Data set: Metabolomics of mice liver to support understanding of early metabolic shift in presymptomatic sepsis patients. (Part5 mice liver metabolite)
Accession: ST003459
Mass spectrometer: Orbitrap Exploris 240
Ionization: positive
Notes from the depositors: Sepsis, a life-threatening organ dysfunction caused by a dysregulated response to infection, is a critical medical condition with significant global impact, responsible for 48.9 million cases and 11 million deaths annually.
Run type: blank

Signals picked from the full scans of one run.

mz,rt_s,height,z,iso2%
89.964,815,8.0e4,-,-
168.102,815,6.6e4,-,-
244.227,815,6.3e4,-,-
319.284,815,6.0e4,-,-
184.133,815,5.6e4,-,-
469.329,815,5.5e4,-,-
246.863,815,7.9e4,-,-
702.213,815,7.3e4,-,-
469.296,815,7.0e4,-,-
521.829,815,6.9e4,-,-
207.174,815,6.8e4,-,-
694.496,815,6.8e4,-,-
518.813,815,6.5e4,-,-
196.126,815,6.1e4,-,-
215.126,815,5.3e4,-,-
524.416,816,1.4e5,-,-
477.301,816,8.3e4,-,-
489.314,816,6.6e4,-,-
183.174,817,6.2e4,-,-
130.123,817,5.7e4,-,-
152.969,817,5.7e4,-,-
556.442,817,5.6e4,-,-
123.055,817,5.4e4,-,-
472.780,817,6.0e4,-,-
104.071,817,5.3e4,-,-
716.552,818,7.6e4,-,-
287.269,818,6.8e4,-,-
508.457,818,5.8e4,-,-
609.881,819,7.3e4,-,-
615.455,819,5.5e4,-,-
512.416,819,7.3e4,-,-
246.178,819,6.4e4,-,-
804.491,819,5.4e4,-,-
447.283,819,5.1e4,-,-
142.086,819,4.6e4,-,-
135.969,820,7.6e4,-,-
129.048,820,6.2e4,-,-
366.373,821,2.5e5,-,-
190.988,821,5.7e4,-,-
591.496,821,4.9e4,-,-
535.335,821,8.3e4,-,-
427.378,821,7.6e4,-,-
431.777,821,6.9e4,-,-
320.920,821,6.4e4,-,-
348.311,821,6.2e4,-,-
67.054,821,6.2e4,-,-
388.355,822,8.4e4,-,-
245.051,822,6.4e4,-,-
394.352,822,6.4e4,-,-
672.526,823,1.0e5,-,-
215.126,823,8.5e4,-,-
119.086,823,7.6e4,-,-
361.222,823,6.4e4,-,-
600.698,823,6.2e4,-,-
197.117,823,6.1e4,-,-
452.395,823,5.7e4,-,-
480.390,823,1.0e5,-,-
367.376,823,7.7e4,-,-
595.372,823,7.2e4,-,-
193.122,823,6.8e4,-,-
218.211,823,6.4e4,-,-
503.799,823,6.0e4,-,-
193.159,823,6.0e4,-,-
106.086,823,5.0e4,-,-
168.102,824,7.1e4,-,-
347.125,824,6.7e4,-,-
684.202,825,7.9e4,-,-
579.362,825,6.3e4,-,-
804.490,825,5.5e4,-,-
340.394,825,1.3e5,-,-
246.862,825,8.7e4,-,-
270.279,825,8.0e4,-,-
185.154,825,6.8e4,-,-
199.133,825,6.7e4,-,-
716.437,825,6.7e4,-,-
89.085,826,8.4e4,-,-
153.127,826,6.1e4,-,-
379.282,826,6.0e4,-,-
453.859,826,5.5e4,-,-
628.499,827,1.8e5,1,-
70.073,827,9.4e4,-,-
337.272,827,8.5e4,-,-
291.195,827,6.7e4,-,-
397.272,827,5.9e4,-,-
191.143,827,5.3e4,-,-
313.178,827,7.2e4,-,-
206.988,827,7.2e4,-,-
350.326,827,6.2e4,-,-
402.358,827,5.7e4,-,-
332.289,827,5.5e4,-,-
471.796,828,7.9e4,-,-
467.301,828,7.6e4,-,-
73.969,828,6.3e4,-,-
237.221,828,6.0e4,-,-
75.100,828,5.5e4,-,-
163.112,828,4.7e4,-,-
253.142,829,8.4e4,-,-
265.253,829,6.9e4,-,-
431.778,829,6.8e4,-,-
154.123,829,6.1e4,-,-
